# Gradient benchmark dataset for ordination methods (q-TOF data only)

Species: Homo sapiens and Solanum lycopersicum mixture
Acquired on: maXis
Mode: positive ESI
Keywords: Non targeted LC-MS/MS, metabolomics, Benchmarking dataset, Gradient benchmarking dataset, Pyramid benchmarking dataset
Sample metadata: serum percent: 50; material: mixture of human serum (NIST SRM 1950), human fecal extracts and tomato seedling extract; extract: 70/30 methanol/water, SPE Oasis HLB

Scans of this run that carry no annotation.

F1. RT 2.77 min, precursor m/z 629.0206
mass=89.058 RelativeIntensity=0.261
mass=102.065 RelativeIntensity=0.129
mass=117.091 RelativeIntensity=0.061
mass=124.080 RelativeIntensity=0.089
mass=133.085 RelativeIntensity=1.000
mass=134.089 RelativeIntensity=0.084
mass=138.031 RelativeIntensity=0.056
mass=144.076 RelativeIntensity=0.367
mass=146.094 RelativeIntensity=0.127
mass=166.087 RelativeIntensity=0.180
mass=175.097 RelativeIntensity=0.075
mass=177.112 RelativeIntensity=0.833
mass=178.113 RelativeIntensity=0.071
mass=188.103 RelativeIntensity=0.154
mass=199.094 RelativeIntensity=0.058
mass=210.119 RelativeIntensity=0.105
mass=221.141 RelativeIntensity=0.275
mass=222.142 RelativeIntensity=0.084
mass=265.164 RelativeIntensity=0.063
mass=283.180 RelativeIntensity=0.102
mass=375.201 RelativeIntensity=0.086
mass=419.223 RelativeIntensity=0.057
mass=437.235 RelativeIntensity=0.104
mass=481.257 RelativeIntensity=0.123
mass=525.291 RelativeIntensity=0.067
mass=595.331 RelativeIntensity=0.057
mass=613.351 RelativeIntensity=0.076
mass=629.018 RelativeIntensity=0.137

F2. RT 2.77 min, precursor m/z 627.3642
mass=87.041 RelativeIntensity=0.077
mass=89.059 RelativeIntensity=0.313
mass=102.068 RelativeIntensity=0.082
mass=117.089 RelativeIntensity=0.103
mass=121.062 RelativeIntensity=0.066
mass=124.078 RelativeIntensity=0.095
mass=133.085 RelativeIntensity=1.000
mass=134.090 RelativeIntensity=0.076
mass=144.077 RelativeIntensity=0.190
mass=160.048 RelativeIntensity=0.065
mass=166.089 RelativeIntensity=0.117
mass=177.111 RelativeIntensity=0.816
mass=188.103 RelativeIntensity=0.104
mass=201.054 RelativeIntensity=0.064
mass=210.118 RelativeIntensity=0.092
mass=221.138 RelativeIntensity=0.204
mass=251.083 RelativeIntensity=0.062
mass=265.167 RelativeIntensity=0.112
mass=277.101 RelativeIntensity=0.079
mass=283.178 RelativeIntensity=0.156
mass=305.158 RelativeIntensity=0.076
mass=393.202 RelativeIntensity=0.075
mass=477.992 RelativeIntensity=0.063
mass=507.271 RelativeIntensity=0.064
mass=525.286 RelativeIntensity=0.092
mass=542.011 RelativeIntensity=0.111
mass=624.035 RelativeIntensity=0.984
mass=625.031 RelativeIntensity=0.174

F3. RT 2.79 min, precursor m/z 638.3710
mass=87.042 RelativeIntensity=0.117
mass=89.059 RelativeIntensity=0.259
mass=102.068 RelativeIntensity=0.052
mass=111.069 RelativeIntensity=0.073
mass=124.081 RelativeIntensity=0.045
mass=131.069 RelativeIntensity=0.084
mass=133.085 RelativeIntensity=1.000
mass=146.095 RelativeIntensity=0.079
mass=152.058 RelativeIntensity=0.063
mass=166.088 RelativeIntensity=0.075
mass=175.097 RelativeIntensity=0.043
mass=177.112 RelativeIntensity=0.549
mass=178.112 RelativeIntensity=0.039
mass=188.102 RelativeIntensity=0.060
mass=199.096 RelativeIntensity=0.049
mass=207.055 RelativeIntensity=0.052
mass=221.139 RelativeIntensity=0.183
mass=239.149 RelativeIntensity=0.081
mass=243.120 RelativeIntensity=0.049
mass=251.084 RelativeIntensity=0.075
mass=265.163 RelativeIntensity=0.053
mass=283.178 RelativeIntensity=0.061
mass=309.189 RelativeIntensity=0.049
mass=393.207 RelativeIntensity=0.059
mass=479.247 RelativeIntensity=0.053
mass=481.270 RelativeIntensity=0.049
mass=582.012 RelativeIntensity=0.040
mass=602.024 RelativeIntensity=0.129

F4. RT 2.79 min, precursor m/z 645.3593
mass=87.044 RelativeIntensity=0.096
mass=89.057 RelativeIntensity=0.193
mass=113.060 RelativeIntensity=0.115
mass=117.090 RelativeIntensity=0.116
mass=133.084 RelativeIntensity=1.000
mass=134.090 RelativeIntensity=0.088
mass=144.074 RelativeIntensity=0.126
mass=146.092 RelativeIntensity=0.136
mass=166.090 RelativeIntensity=0.131
mass=175.094 RelativeIntensity=0.088
mass=177.112 RelativeIntensity=0.987
mass=188.104 RelativeIntensity=0.104
mass=200.100 RelativeIntensity=0.085
mass=207.025 RelativeIntensity=0.079
mass=221.138 RelativeIntensity=0.457
mass=232.127 RelativeIntensity=0.154
mass=265.157 RelativeIntensity=0.083
mass=277.095 RelativeIntensity=0.079
mass=283.176 RelativeIntensity=0.100
mass=287.145 RelativeIntensity=0.102
mass=347.161 RelativeIntensity=0.102
mass=349.187 RelativeIntensity=0.099
mass=391.195 RelativeIntensity=0.080
mass=437.231 RelativeIntensity=0.121
mass=481.255 RelativeIntensity=0.207
mass=525.290 RelativeIntensity=0.117
mass=569.314 RelativeIntensity=0.133
mass=645.355 RelativeIntensity=0.174

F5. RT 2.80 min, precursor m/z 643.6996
mass=80.053 RelativeIntensity=0.078
mass=89.058 RelativeIntensity=0.178
mass=102.068 RelativeIntensity=0.074
mass=117.092 RelativeIntensity=0.049
mass=131.070 RelativeIntensity=0.091
mass=133.085 RelativeIntensity=1.000
mass=134.090 RelativeIntensity=0.054
mass=144.076 RelativeIntensity=0.139
mass=146.093 RelativeIntensity=0.095
mass=166.087 RelativeIntensity=0.068
mass=177.112 RelativeIntensity=0.594
mass=188.101 RelativeIntensity=0.073
mass=221.137 RelativeIntensity=0.258
mass=251.081 RelativeIntensity=0.070
mass=259.115 RelativeIntensity=0.066
mass=283.173 RelativeIntensity=0.174
mass=331.176 RelativeIntensity=0.077
mass=412.289 RelativeIntensity=0.051
mass=419.222 RelativeIntensity=0.046
mass=435.227 RelativeIntensity=0.054
mass=437.239 RelativeIntensity=0.073
mass=479.248 RelativeIntensity=0.050
mass=481.260 RelativeIntensity=0.072
mass=525.280 RelativeIntensity=0.086
mass=526.295 RelativeIntensity=0.052
mass=569.315 RelativeIntensity=0.095
mass=602.024 RelativeIntensity=0.234
mass=613.337 RelativeIntensity=0.078

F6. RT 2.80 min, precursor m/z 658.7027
mass=87.043 RelativeIntensity=0.117
mass=89.059 RelativeIntensity=0.247
mass=102.065 RelativeIntensity=0.074
mass=131.072 RelativeIntensity=0.128
mass=133.084 RelativeIntensity=1.000
mass=144.077 RelativeIntensity=0.241
mass=146.093 RelativeIntensity=0.145
mass=155.093 RelativeIntensity=0.084
mass=166.090 RelativeIntensity=0.229
mass=177.110 RelativeIntensity=0.932
mass=183.058 RelativeIntensity=0.104
mass=188.107 RelativeIntensity=0.205
mass=190.119 RelativeIntensity=0.081
mass=201.055 RelativeIntensity=0.081
mass=221.140 RelativeIntensity=0.298
mass=222.138 RelativeIntensity=0.080
mass=232.130 RelativeIntensity=0.081
mass=283.177 RelativeIntensity=0.083
mass=309.197 RelativeIntensity=0.084
mass=349.180 RelativeIntensity=0.122
mass=391.189 RelativeIntensity=0.104
mass=393.211 RelativeIntensity=0.073
mass=437.230 RelativeIntensity=0.125
mass=479.235 RelativeIntensity=0.104
mass=551.296 RelativeIntensity=0.099
mass=569.318 RelativeIntensity=0.091
mass=602.022 RelativeIntensity=0.111
mass=613.341 RelativeIntensity=0.096

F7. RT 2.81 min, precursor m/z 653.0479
mass=80.054 RelativeIntensity=0.042
mass=87.043 RelativeIntensity=0.122
mass=89.058 RelativeIntensity=0.265
mass=95.024 RelativeIntensity=0.046
mass=102.065 RelativeIntensity=0.133
mass=113.058 RelativeIntensity=0.071
mass=117.090 RelativeIntensity=0.054
mass=124.079 RelativeIntensity=0.179
mass=133.084 RelativeIntensity=1.000
mass=134.089 RelativeIntensity=0.050
mass=144.073 RelativeIntensity=0.085
mass=149.080 RelativeIntensity=0.044
mass=151.074 RelativeIntensity=0.069
mass=155.099 RelativeIntensity=0.049
mass=159.100 RelativeIntensity=0.072
mass=175.094 RelativeIntensity=0.077
mass=177.112 RelativeIntensity=0.608
mass=178.112 RelativeIntensity=0.076
mass=221.144 RelativeIntensity=0.099
mass=243.114 RelativeIntensity=0.042
mass=277.094 RelativeIntensity=0.046
mass=283.177 RelativeIntensity=0.074
mass=286.092 RelativeIntensity=0.042
mass=309.187 RelativeIntensity=0.069
mass=317.088 RelativeIntensity=0.046
mass=393.203 RelativeIntensity=0.050
mass=479.250 RelativeIntensity=0.047
mass=602.022 RelativeIntensity=0.050

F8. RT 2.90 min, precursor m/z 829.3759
mass=137.069 RelativeIntensity=0.056
mass=146.059 RelativeIntensity=0.065
mass=250.154 RelativeIntensity=1.000
mass=251.158 RelativeIntensity=0.195
mass=252.160 RelativeIntensity=0.038
mass=265.138 RelativeIntensity=0.037
mass=293.125 RelativeIntensity=0.037
mass=309.124 RelativeIntensity=0.053
mass=310.190 RelativeIntensity=0.108
mass=311.197 RelativeIntensity=0.056
mass=312.211 RelativeIntensity=0.058
mass=338.136 RelativeIntensity=0.033
mass=338.187 RelativeIntensity=0.163
mass=356.196 RelativeIntensity=0.086
mass=357.205 RelativeIntensity=0.034
mass=429.185 RelativeIntensity=0.030
mass=723.349 RelativeIntensity=0.063
mass=829.387 RelativeIntensity=0.160

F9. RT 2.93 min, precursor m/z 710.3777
mass=146.059 RelativeIntensity=0.049
mass=163.077 RelativeIntensity=0.047
mass=251.087 RelativeIntensity=0.051
mass=255.147 RelativeIntensity=0.056
mass=259.089 RelativeIntensity=0.059
mass=273.092 RelativeIntensity=0.066
mass=291.118 RelativeIntensity=0.072
mass=293.129 RelativeIntensity=0.163
mass=339.156 RelativeIntensity=0.054
mass=349.159 RelativeIntensity=0.048
mass=399.210 RelativeIntensity=0.059
mass=422.158 RelativeIntensity=0.049
mass=459.207 RelativeIntensity=0.122
mass=460.218 RelativeIntensity=0.188
mass=501.177 RelativeIntensity=0.052
mass=512.275 RelativeIntensity=0.054
mass=524.271 RelativeIntensity=0.120
mass=585.301 RelativeIntensity=0.469
mass=586.308 RelativeIntensity=0.180
mass=623.029 RelativeIntensity=0.055
mass=708.361 RelativeIntensity=0.068
mass=710.386 RelativeIntensity=1.000

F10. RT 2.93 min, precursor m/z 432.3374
mass=95.084 RelativeIntensity=0.046
mass=112.074 RelativeIntensity=0.150
mass=123.039 RelativeIntensity=0.059
mass=124.115 RelativeIntensity=0.050
mass=126.126 RelativeIntensity=0.052
mass=130.062 RelativeIntensity=0.041
mass=137.058 RelativeIntensity=0.056
mass=140.106 RelativeIntensity=0.061
mass=143.080 RelativeIntensity=0.043
mass=145.099 RelativeIntensity=0.043
mass=147.118 RelativeIntensity=0.078
mass=157.106 RelativeIntensity=0.068
mass=159.113 RelativeIntensity=0.043
mass=161.133 RelativeIntensity=0.102
mass=171.118 RelativeIntensity=0.086
mass=185.135 RelativeIntensity=0.050
mass=215.181 RelativeIntensity=0.043
mass=255.212 RelativeIntensity=0.088
mass=256.213 RelativeIntensity=0.043
mass=273.222 RelativeIntensity=0.085
mass=274.223 RelativeIntensity=0.043
mass=398.343 RelativeIntensity=0.275
mass=414.258 RelativeIntensity=0.043
mass=414.337 RelativeIntensity=1.000
mass=415.341 RelativeIntensity=0.395
mass=416.349 RelativeIntensity=0.487
mass=417.349 RelativeIntensity=0.047
mass=430.342 RelativeIntensity=0.092

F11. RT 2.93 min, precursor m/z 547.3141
mass=96.059 RelativeIntensity=0.041
mass=136.109 RelativeIntensity=0.074
mass=145.031 RelativeIntensity=0.049
mass=175.066 RelativeIntensity=0.038
mass=209.072 RelativeIntensity=0.043
mass=253.171 RelativeIntensity=0.049
mass=267.933 RelativeIntensity=0.036
mass=298.158 RelativeIntensity=0.041
mass=299.177 RelativeIntensity=1.000
mass=300.183 RelativeIntensity=0.934
mass=301.182 RelativeIntensity=0.212
mass=343.144 RelativeIntensity=0.046
mass=361.145 RelativeIntensity=0.037
mass=368.120 RelativeIntensity=0.046
mass=422.241 RelativeIntensity=0.139
mass=423.085 RelativeIntensity=0.045
mass=423.253 RelativeIntensity=0.070
mass=424.230 RelativeIntensity=0.061
mass=424.266 RelativeIntensity=0.121
mass=425.265 RelativeIntensity=0.044
mass=426.272 RelativeIntensity=0.045
mass=434.278 RelativeIntensity=0.037
mass=545.328 RelativeIntensity=0.051

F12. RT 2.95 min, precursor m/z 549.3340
mass=126.091 RelativeIntensity=0.035
mass=166.085 RelativeIntensity=0.075
mass=257.168 RelativeIntensity=0.062
mass=299.174 RelativeIntensity=0.290
mass=300.182 RelativeIntensity=0.199
mass=301.191 RelativeIntensity=0.899
mass=302.195 RelativeIntensity=0.242
mass=303.173 RelativeIntensity=0.053
mass=424.258 RelativeIntensity=1.000
mass=425.263 RelativeIntensity=0.231
mass=426.274 RelativeIntensity=0.765
mass=427.277 RelativeIntensity=0.169

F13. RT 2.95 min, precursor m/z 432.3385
mass=112.075 RelativeIntensity=0.161
mass=124.109 RelativeIntensity=0.032
mass=161.131 RelativeIntensity=0.068
mass=255.210 RelativeIntensity=0.039
mass=273.220 RelativeIntensity=0.067
mass=414.336 RelativeIntensity=1.000
mass=415.339 RelativeIntensity=0.271
mass=416.354 RelativeIntensity=0.057

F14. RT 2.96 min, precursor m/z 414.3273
mass=94.975 RelativeIntensity=0.279
mass=98.097 RelativeIntensity=0.315
mass=107.045 RelativeIntensity=0.304
mass=110.088 RelativeIntensity=0.286
mass=112.073 RelativeIntensity=0.884
mass=147.113 RelativeIntensity=0.388
mass=161.131 RelativeIntensity=1.000
mass=175.108 RelativeIntensity=0.315
mass=175.146 RelativeIntensity=0.297
mass=197.155 RelativeIntensity=0.286
mass=201.054 RelativeIntensity=0.355
mass=223.026 RelativeIntensity=0.486
mass=241.068 RelativeIntensity=0.297
mass=251.082 RelativeIntensity=0.279
mass=255.205 RelativeIntensity=0.304
mass=273.225 RelativeIntensity=0.413
mass=308.993 RelativeIntensity=0.323
mass=337.079 RelativeIntensity=0.652
mass=355.087 RelativeIntensity=0.475

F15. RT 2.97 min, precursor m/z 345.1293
mass=165.068 RelativeIntensity=0.255
mass=166.077 RelativeIntensity=0.746
mass=167.080 RelativeIntensity=0.087
mass=193.074 RelativeIntensity=0.066
mass=201.046 RelativeIntensity=1.000
mass=202.049 RelativeIntensity=0.129
mass=203.043 RelativeIntensity=0.261

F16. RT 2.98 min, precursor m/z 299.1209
mass=105.068 RelativeIntensity=0.147
mass=107.025 RelativeIntensity=0.033
mass=107.048 RelativeIntensity=1.000
mass=108.051 RelativeIntensity=0.105
mass=115.056 RelativeIntensity=0.038
mass=121.061 RelativeIntensity=0.048
mass=133.062 RelativeIntensity=0.659
mass=134.067 RelativeIntensity=0.097
mass=135.041 RelativeIntensity=0.033
mass=141.069 RelativeIntensity=0.045
mass=144.055 RelativeIntensity=0.036
mass=145.064 RelativeIntensity=0.472
mass=146.068 RelativeIntensity=0.070
mass=159.080 RelativeIntensity=0.059
mass=169.069 RelativeIntensity=0.047
mass=173.066 RelativeIntensity=0.033
mass=177.052 RelativeIntensity=0.040
mass=211.076 RelativeIntensity=0.031
mass=217.100 RelativeIntensity=0.046
mass=219.079 RelativeIntensity=0.031
mass=220.093 RelativeIntensity=0.099
mass=235.114 RelativeIntensity=0.044
mass=245.096 RelativeIntensity=0.114
mass=248.083 RelativeIntensity=0.058
mass=263.107 RelativeIntensity=0.077

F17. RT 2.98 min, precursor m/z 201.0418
mass=165.069 RelativeIntensity=1.000
mass=166.076 RelativeIntensity=0.403
mass=167.084 RelativeIntensity=0.101

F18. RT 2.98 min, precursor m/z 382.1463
mass=182.049 RelativeIntensity=1.000
mass=183.050 RelativeIntensity=0.081
mass=184.047 RelativeIntensity=0.036
mass=194.049 RelativeIntensity=0.258
mass=250.111 RelativeIntensity=0.496
mass=251.115 RelativeIntensity=0.072

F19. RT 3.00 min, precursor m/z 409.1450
mass=149.013 RelativeIntensity=0.147
mass=165.009 RelativeIntensity=0.276
mass=170.059 RelativeIntensity=0.359
mass=176.030 RelativeIntensity=0.113
mass=178.041 RelativeIntensity=0.145
mass=206.035 RelativeIntensity=1.000
mass=207.037 RelativeIntensity=0.094
mass=208.060 RelativeIntensity=0.784
mass=209.079 RelativeIntensity=0.093
mass=220.052 RelativeIntensity=0.847
mass=221.053 RelativeIntensity=0.111
mass=222.050 RelativeIntensity=0.184
mass=232.052 RelativeIntensity=0.193
mass=238.061 RelativeIntensity=0.514
mass=240.062 RelativeIntensity=0.149
mass=240.105 RelativeIntensity=0.102
mass=248.044 RelativeIntensity=0.214
mass=260.050 RelativeIntensity=0.227
mass=261.050 RelativeIntensity=0.111
mass=288.040 RelativeIntensity=0.179
mass=294.092 RelativeIntensity=0.144
mass=295.106 RelativeIntensity=0.133
mass=296.089 RelativeIntensity=0.154
mass=306.055 RelativeIntensity=0.125
mass=334.083 RelativeIntensity=0.478
mass=335.089 RelativeIntensity=0.120
mass=339.220 RelativeIntensity=0.117
mass=377.128 RelativeIntensity=0.205

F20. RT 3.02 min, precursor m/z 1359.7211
mass=187.147 RelativeIntensity=0.212
mass=189.162 RelativeIntensity=0.114
mass=191.142 RelativeIntensity=0.093
mass=191.178 RelativeIntensity=0.092
mass=199.146 RelativeIntensity=0.072
mass=201.162 RelativeIntensity=0.176
mass=203.179 RelativeIntensity=0.196
mass=235.133 RelativeIntensity=0.317
mass=247.168 RelativeIntensity=0.108
mass=391.299 RelativeIntensity=0.292
mass=409.309 RelativeIntensity=0.160
mass=419.295 RelativeIntensity=0.171
mass=435.288 RelativeIntensity=0.212
mass=437.305 RelativeIntensity=1.000
mass=438.307 RelativeIntensity=0.272
mass=439.319 RelativeIntensity=0.084
mass=451.282 RelativeIntensity=0.098
mass=453.299 RelativeIntensity=0.304
mass=454.305 RelativeIntensity=0.090
mass=455.314 RelativeIntensity=0.544
mass=456.320 RelativeIntensity=0.155
mass=465.301 RelativeIntensity=0.149
mass=471.307 RelativeIntensity=0.119
mass=481.293 RelativeIntensity=0.264
mass=482.298 RelativeIntensity=0.091
mass=483.309 RelativeIntensity=0.140
mass=499.306 RelativeIntensity=0.157
mass=953.613 RelativeIntensity=0.112

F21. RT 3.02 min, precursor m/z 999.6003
mass=173.132 RelativeIntensity=0.159
mass=187.146 RelativeIntensity=0.419
mass=189.163 RelativeIntensity=0.171
mass=191.143 RelativeIntensity=0.128
mass=191.181 RelativeIntensity=0.140
mass=199.146 RelativeIntensity=0.169
mass=201.162 RelativeIntensity=0.409
mass=203.177 RelativeIntensity=0.266
mass=235.132 RelativeIntensity=0.565
mass=247.169 RelativeIntensity=0.133
mass=391.299 RelativeIntensity=0.472
mass=392.305 RelativeIntensity=0.100
mass=393.315 RelativeIntensity=0.120
mass=409.311 RelativeIntensity=0.281
mass=419.290 RelativeIntensity=0.222
mass=435.288 RelativeIntensity=0.338
mass=436.296 RelativeIntensity=0.104
mass=437.303 RelativeIntensity=1.000
mass=438.308 RelativeIntensity=0.332
mass=439.317 RelativeIntensity=0.118
mass=451.286 RelativeIntensity=0.138
mass=453.300 RelativeIntensity=0.355
mass=454.305 RelativeIntensity=0.111
mass=455.315 RelativeIntensity=0.517
mass=456.320 RelativeIntensity=0.159
mass=465.296 RelativeIntensity=0.141
mass=481.297 RelativeIntensity=0.297
mass=482.300 RelativeIntensity=0.157

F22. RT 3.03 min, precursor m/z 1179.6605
mass=173.133 RelativeIntensity=0.108
mass=187.146 RelativeIntensity=0.304
mass=189.162 RelativeIntensity=0.106
mass=191.143 RelativeIntensity=0.146
mass=199.146 RelativeIntensity=0.118
mass=201.163 RelativeIntensity=0.329
mass=203.176 RelativeIntensity=0.138
mass=235.134 RelativeIntensity=0.221
mass=247.170 RelativeIntensity=0.135
mass=391.300 RelativeIntensity=0.427
mass=393.310 RelativeIntensity=0.122
mass=409.310 RelativeIntensity=0.379
mass=419.292 RelativeIntensity=0.365
mass=435.286 RelativeIntensity=0.332
mass=437.304 RelativeIntensity=0.930
mass=438.309 RelativeIntensity=0.290
mass=451.286 RelativeIntensity=0.210
mass=453.300 RelativeIntensity=0.470
mass=454.303 RelativeIntensity=0.181
mass=455.315 RelativeIntensity=1.000
mass=456.317 RelativeIntensity=0.274
mass=465.298 RelativeIntensity=0.167
mass=471.309 RelativeIntensity=0.261
mass=473.326 RelativeIntensity=0.202
mass=481.294 RelativeIntensity=0.563
mass=482.300 RelativeIntensity=0.211
mass=483.311 RelativeIntensity=0.129
mass=499.306 RelativeIntensity=0.155

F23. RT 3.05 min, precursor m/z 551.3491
mass=299.175 RelativeIntensity=0.313
mass=300.182 RelativeIntensity=0.636
mass=301.189 RelativeIntensity=0.755
mass=302.190 RelativeIntensity=0.155
mass=424.258 RelativeIntensity=0.080
mass=425.269 RelativeIntensity=0.091
mass=426.275 RelativeIntensity=1.000
mass=427.278 RelativeIntensity=0.219
mass=428.272 RelativeIntensity=0.042
mass=549.348 RelativeIntensity=0.091

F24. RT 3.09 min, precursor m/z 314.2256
mass=85.027 RelativeIntensity=1.000
mass=86.030 RelativeIntensity=0.099
mass=93.070 RelativeIntensity=0.055
mass=106.064 RelativeIntensity=0.055
mass=107.083 RelativeIntensity=0.135
mass=129.076 RelativeIntensity=0.072
mass=135.115 RelativeIntensity=0.056
mass=136.115 RelativeIntensity=0.099
mass=139.005 RelativeIntensity=0.058
mass=144.103 RelativeIntensity=0.236
mass=149.062 RelativeIntensity=0.070
mass=153.127 RelativeIntensity=0.141
mass=154.125 RelativeIntensity=0.068
mass=207.095 RelativeIntensity=0.060
mass=255.158 RelativeIntensity=0.204
mass=257.117 RelativeIntensity=0.059
mass=314.228 RelativeIntensity=0.278

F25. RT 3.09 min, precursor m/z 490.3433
mass=121.061 RelativeIntensity=0.130
mass=136.919 RelativeIntensity=0.060
mass=147.114 RelativeIntensity=0.058
mass=159.115 RelativeIntensity=0.085
mass=161.133 RelativeIntensity=0.237
mass=165.088 RelativeIntensity=0.130
mass=187.143 RelativeIntensity=0.051
mass=190.951 RelativeIntensity=0.159
mass=195.957 RelativeIntensity=0.058
mass=209.081 RelativeIntensity=0.075
mass=213.164 RelativeIntensity=0.064
mass=255.207 RelativeIntensity=0.231
mass=256.213 RelativeIntensity=0.154
mass=273.224 RelativeIntensity=0.812
mass=274.223 RelativeIntensity=0.159
mass=383.295 RelativeIntensity=0.289
mass=384.304 RelativeIntensity=0.076
mass=401.308 RelativeIntensity=0.123
mass=409.138 RelativeIntensity=0.056
mass=412.320 RelativeIntensity=0.269
mass=413.313 RelativeIntensity=0.086
mass=427.141 RelativeIntensity=0.055
mass=430.331 RelativeIntensity=1.000
mass=431.335 RelativeIntensity=0.288
mass=432.342 RelativeIntensity=0.079
mass=445.156 RelativeIntensity=0.064
mass=472.339 RelativeIntensity=0.175
mass=473.342 RelativeIntensity=0.111

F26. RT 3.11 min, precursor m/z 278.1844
mass=91.052 RelativeIntensity=0.233
mass=103.053 RelativeIntensity=0.056
mass=105.068 RelativeIntensity=0.383
mass=106.071 RelativeIntensity=0.038
mass=115.053 RelativeIntensity=0.127
mass=117.068 RelativeIntensity=0.426
mass=118.072 RelativeIntensity=0.043
mass=129.069 RelativeIntensity=0.153
mass=141.068 RelativeIntensity=0.080
mass=155.084 RelativeIntensity=0.275
mass=178.077 RelativeIntensity=0.299
mass=179.084 RelativeIntensity=0.359
mass=180.089 RelativeIntensity=0.057
mass=190.077 RelativeIntensity=0.070
mass=191.085 RelativeIntensity=1.000
mass=192.090 RelativeIntensity=0.264
mass=193.099 RelativeIntensity=0.144
mass=203.085 RelativeIntensity=0.323
mass=204.092 RelativeIntensity=0.331
mass=205.100 RelativeIntensity=0.514
mass=206.104 RelativeIntensity=0.079
mass=207.115 RelativeIntensity=0.041
mass=217.101 RelativeIntensity=0.120
mass=218.108 RelativeIntensity=0.688
mass=219.112 RelativeIntensity=0.098
mass=231.118 RelativeIntensity=0.049
mass=233.132 RelativeIntensity=0.542
mass=234.135 RelativeIntensity=0.098

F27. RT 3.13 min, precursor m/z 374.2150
mass=91.049 RelativeIntensity=0.068
mass=98.972 RelativeIntensity=0.062
mass=109.102 RelativeIntensity=0.040
mass=119.080 RelativeIntensity=0.047
mass=123.052 RelativeIntensity=0.042
mass=133.097 RelativeIntensity=0.047
mass=165.079 RelativeIntensity=0.039
mass=206.087 RelativeIntensity=0.056
mass=220.097 RelativeIntensity=0.105
mass=221.110 RelativeIntensity=0.312
mass=222.104 RelativeIntensity=0.063
mass=234.112 RelativeIntensity=0.054
mass=235.123 RelativeIntensity=0.483
mass=236.127 RelativeIntensity=0.218
mass=247.931 RelativeIntensity=0.065
mass=249.103 RelativeIntensity=0.057
mass=249.138 RelativeIntensity=0.697
mass=250.145 RelativeIntensity=1.000
mass=251.151 RelativeIntensity=0.133
mass=260.071 RelativeIntensity=0.041
mass=311.947 RelativeIntensity=0.078
mass=331.926 RelativeIntensity=0.043
mass=331.963 RelativeIntensity=0.045
mass=353.958 RelativeIntensity=0.042

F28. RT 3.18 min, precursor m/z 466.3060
mass=119.087 RelativeIntensity=0.106
mass=147.116 RelativeIntensity=0.114
mass=157.099 RelativeIntensity=0.125
mass=158.080 RelativeIntensity=0.158
mass=171.114 RelativeIntensity=0.108
mass=183.121 RelativeIntensity=0.101
mass=197.130 RelativeIntensity=0.132
mass=199.148 RelativeIntensity=0.338
mass=201.160 RelativeIntensity=0.128
mass=209.131 RelativeIntensity=0.292
mass=211.149 RelativeIntensity=0.314
mass=213.164 RelativeIntensity=0.370
mass=214.164 RelativeIntensity=0.104
mass=215.179 RelativeIntensity=0.135
mass=225.163 RelativeIntensity=0.158
mass=227.141 RelativeIntensity=0.383
mass=227.179 RelativeIntensity=0.326
mass=231.167 RelativeIntensity=0.119
mass=241.199 RelativeIntensity=0.146
mass=295.204 RelativeIntensity=0.128
mass=295.240 RelativeIntensity=0.155
mass=318.205 RelativeIntensity=0.114
mass=319.238 RelativeIntensity=0.454
mass=320.248 RelativeIntensity=0.137
mass=337.254 RelativeIntensity=0.832
mass=338.256 RelativeIntensity=0.221
mass=412.286 RelativeIntensity=1.000
mass=413.289 RelativeIntensity=0.297

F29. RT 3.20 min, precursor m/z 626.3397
mass=339.268 RelativeIntensity=0.072
mass=394.971 RelativeIntensity=0.031
mass=414.299 RelativeIntensity=0.167
mass=415.303 RelativeIntensity=0.038
mass=475.996 RelativeIntensity=0.032
mass=476.999 RelativeIntensity=0.041
mass=477.987 RelativeIntensity=0.049
mass=478.989 RelativeIntensity=0.032
mass=540.008 RelativeIntensity=0.046
mass=541.006 RelativeIntensity=0.114
mass=542.010 RelativeIntensity=0.066
mass=559.016 RelativeIntensity=0.047
mass=622.026 RelativeIntensity=0.052
mass=623.032 RelativeIntensity=1.000
mass=624.037 RelativeIntensity=0.348

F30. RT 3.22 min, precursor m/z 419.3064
mass=95.083 RelativeIntensity=0.076
mass=107.082 RelativeIntensity=0.132
mass=130.064 RelativeIntensity=0.280
mass=135.117 RelativeIntensity=0.090
mass=145.101 RelativeIntensity=0.127
mass=157.100 RelativeIntensity=0.094
mass=169.101 RelativeIntensity=0.185
mass=171.108 RelativeIntensity=0.079
mass=183.116 RelativeIntensity=0.220
mass=195.116 RelativeIntensity=0.114
mass=197.129 RelativeIntensity=0.146
mass=198.136 RelativeIntensity=0.082
mass=199.148 RelativeIntensity=0.137
mass=201.162 RelativeIntensity=0.081
mass=211.152 RelativeIntensity=0.096
mass=225.163 RelativeIntensity=0.108
mass=227.177 RelativeIntensity=0.097
mass=239.178 RelativeIntensity=0.125
mass=244.095 RelativeIntensity=1.000
mass=245.098 RelativeIntensity=0.220
mass=251.181 RelativeIntensity=0.112
mass=252.183 RelativeIntensity=0.146
mass=289.128 RelativeIntensity=0.581
mass=295.140 RelativeIntensity=0.112
mass=305.225 RelativeIntensity=0.102
mass=347.273 RelativeIntensity=0.073
mass=365.286 RelativeIntensity=0.133
mass=383.295 RelativeIntensity=0.116
